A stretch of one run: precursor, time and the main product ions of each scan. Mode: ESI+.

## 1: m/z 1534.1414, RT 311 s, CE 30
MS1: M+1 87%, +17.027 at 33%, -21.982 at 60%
M/Z	Int. [%]
184.073	100
86.096	13
792.586	8
768.594	7
125.000	6
742.576	5
1534.119	4
304.192	2

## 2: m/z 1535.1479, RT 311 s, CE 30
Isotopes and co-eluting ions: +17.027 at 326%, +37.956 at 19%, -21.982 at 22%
M/Z	Int. [%]
184.073	100
86.096	10
185.076	7
125.000	5
304.206	4
792.590	4
793.588	4
769.590	3
768.583	3

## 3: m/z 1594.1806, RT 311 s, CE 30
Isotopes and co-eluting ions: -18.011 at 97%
M/Z	Int. [%]
184.073	100
784.586	12
86.097	12
810.602	12
1594.163	5
125.000	5
304.220	4

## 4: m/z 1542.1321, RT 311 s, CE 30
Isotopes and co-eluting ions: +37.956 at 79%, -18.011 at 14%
M/Z	Int. [%]
184.073	100
768.592	11
86.097	8
304.223	6
710.528	3
568.303	3
185.078	3
125.001	3
276.872	2
769.609	2

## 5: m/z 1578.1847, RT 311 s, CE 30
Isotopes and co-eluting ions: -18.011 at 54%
M/Z	Int. [%]
184.073	100
86.096	11
768.589	11
810.600	7
125.000	6
1578.184	5

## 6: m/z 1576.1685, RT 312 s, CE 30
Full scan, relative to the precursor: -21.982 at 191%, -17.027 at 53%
M/Z	Int. [%]
184.073	100
86.097	10
784.587	7
792.584	5
810.592	5
125.000	5
304.227	4
1576.161	4

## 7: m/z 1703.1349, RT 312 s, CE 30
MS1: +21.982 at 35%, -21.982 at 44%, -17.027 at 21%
M/Z	Int. [%]
629.550	100
630.554	86
304.226	29
95.085	13
713.123	12
93.070	10
71.085	10
184.073	10
815.566	9
97.101	9

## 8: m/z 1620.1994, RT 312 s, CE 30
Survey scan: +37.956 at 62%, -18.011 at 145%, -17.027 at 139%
M/Z	Int. [%]
184.073	100
810.598	18
811.600	11
86.096	9
185.077	9
304.193	4
304.233	4
125.000	4
710.561	3
566.323	3

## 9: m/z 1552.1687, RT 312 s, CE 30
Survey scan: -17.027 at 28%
M/Z	Int. [%]
184.073	100
86.096	12
768.589	6
125.000	6
784.585	4
1552.172	4
810.599	2

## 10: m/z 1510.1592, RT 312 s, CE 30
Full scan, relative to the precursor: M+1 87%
M/Z	Int. [%]
184.073	100
768.589	11
86.096	9
742.579	6
125.000	5
304.221	3

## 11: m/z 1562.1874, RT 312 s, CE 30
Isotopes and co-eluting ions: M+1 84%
M/Z	Int. [%]
184.073	100
86.096	13
768.592	10
794.605	10
125.000	7
1562.185	5
185.077	3
304.200	2

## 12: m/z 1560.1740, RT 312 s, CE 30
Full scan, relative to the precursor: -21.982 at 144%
M/Z	Int. [%]
184.073	100
86.096	11
768.588	5
792.586	4
125.000	4
304.196	4

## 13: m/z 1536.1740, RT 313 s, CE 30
M/Z	Int. [%]
184.073	100
86.096	13
768.589	12
125.000	5
1536.157	3
794.609	3
304.218	3

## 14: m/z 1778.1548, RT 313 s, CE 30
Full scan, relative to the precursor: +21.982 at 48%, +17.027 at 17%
M/Z	Int. [%]
629.550	100
630.553	81
341.305	51
342.309	15
95.085	13
93.070	12
81.070	10
71.085	8
109.101	8
107.086	7

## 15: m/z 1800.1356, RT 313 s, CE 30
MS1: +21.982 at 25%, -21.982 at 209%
M/Z	Int. [%]
283.019	100
911.562	45
912.564	44
651.533	14
652.535	12
284.022	7
341.306	6
304.226	6
629.548	5
265.007	3

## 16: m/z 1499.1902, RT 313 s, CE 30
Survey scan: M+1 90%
M/Z	Int. [%]
184.073	100
86.096	10
768.592	9
125.000	5
731.604	3
304.206	2

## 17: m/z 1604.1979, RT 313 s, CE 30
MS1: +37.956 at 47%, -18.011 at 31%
M/Z	Int. [%]
184.073	100
86.096	13
794.607	11
125.000	7
810.596	5
304.209	4

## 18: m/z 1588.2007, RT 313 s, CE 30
M/Z	Int. [%]
184.073	100
794.605	22
86.097	9
125.000	4
1588.193	4
304.222	3

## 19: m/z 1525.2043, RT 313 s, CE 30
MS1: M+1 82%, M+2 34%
M/Z	Int. [%]
184.073	100
86.096	11
794.605	10
125.000	6
731.608	5
1525.205	3

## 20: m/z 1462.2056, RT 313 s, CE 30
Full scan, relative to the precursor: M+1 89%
M/Z	Int. [%]
184.073	100
86.096	10
731.607	9
125.000	6

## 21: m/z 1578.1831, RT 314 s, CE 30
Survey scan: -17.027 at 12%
M/Z	Int. [%]
184.073	100
86.096	11
794.604	7
125.000	5
768.588	4
784.584	4
1578.180	4
810.604	3
104.107	2

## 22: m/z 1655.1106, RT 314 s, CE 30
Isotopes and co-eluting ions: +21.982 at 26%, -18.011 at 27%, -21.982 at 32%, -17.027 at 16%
M/Z	Int. [%]
184.073	100
625.519	66
304.228	17
86.096	10
794.605	9
341.306	9
713.128	7
185.077	6
1223.751	5
120.767	5

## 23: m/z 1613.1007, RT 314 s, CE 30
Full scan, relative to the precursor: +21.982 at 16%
M/Z	Int. [%]
361.273	100
364.261	52
362.277	41
184.074	39
81.070	22
91.054	19
95.086	18
365.264	17
203.180	15
119.086	14

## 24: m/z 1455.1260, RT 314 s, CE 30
M/Z	Int. [%]
184.073	100
731.607	9
86.096	6
125.000	3

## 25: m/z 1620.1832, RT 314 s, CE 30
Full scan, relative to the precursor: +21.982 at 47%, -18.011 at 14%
M/Z	Int. [%]
184.073	100
86.096	9
304.219	6
810.602	5
811.601	5
185.077	5
125.000	4

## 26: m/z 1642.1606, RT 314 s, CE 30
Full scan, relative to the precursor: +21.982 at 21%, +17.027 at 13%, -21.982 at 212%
M/Z	Int. [%]
753.588	100
570.524	50
694.515	44
304.223	21
86.096	17
457.195	7
712.134	6
1615.525	6
208.202	4
73.506	4

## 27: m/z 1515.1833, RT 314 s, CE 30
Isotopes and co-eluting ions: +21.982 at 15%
M/Z	Int. [%]
184.073	100
86.096	9
185.077	6
125.000	5
784.584	5
785.587	5
731.607	3
732.610	2

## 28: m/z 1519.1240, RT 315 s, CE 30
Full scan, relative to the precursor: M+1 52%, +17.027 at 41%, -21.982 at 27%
M/Z	Int. [%]
184.073	100
795.611	10
86.096	9
185.077	9
794.606	9
125.000	4
304.223	2

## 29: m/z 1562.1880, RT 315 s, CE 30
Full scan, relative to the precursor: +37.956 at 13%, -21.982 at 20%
M/Z	Int. [%]
184.073	100
86.096	15
304.221	9
795.604	8
794.596	4
185.076	4
361.271	4
125.000	4
769.591	3
712.067	3

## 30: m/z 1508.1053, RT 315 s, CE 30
M/Z	Int. [%]
184.073	100
784.585	28
86.096	8
125.000	4

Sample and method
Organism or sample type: Homo sapiens
Mass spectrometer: Thermo Q Exactive HF hybrid Orbitrap
Mass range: highmz
Genotype: HADHA mutant
Treatment: fatty acid supplementation
Material: iPSC-derived cardiomyocytes
Time: 6 days
Method: reversed phase C18, positive mode
Data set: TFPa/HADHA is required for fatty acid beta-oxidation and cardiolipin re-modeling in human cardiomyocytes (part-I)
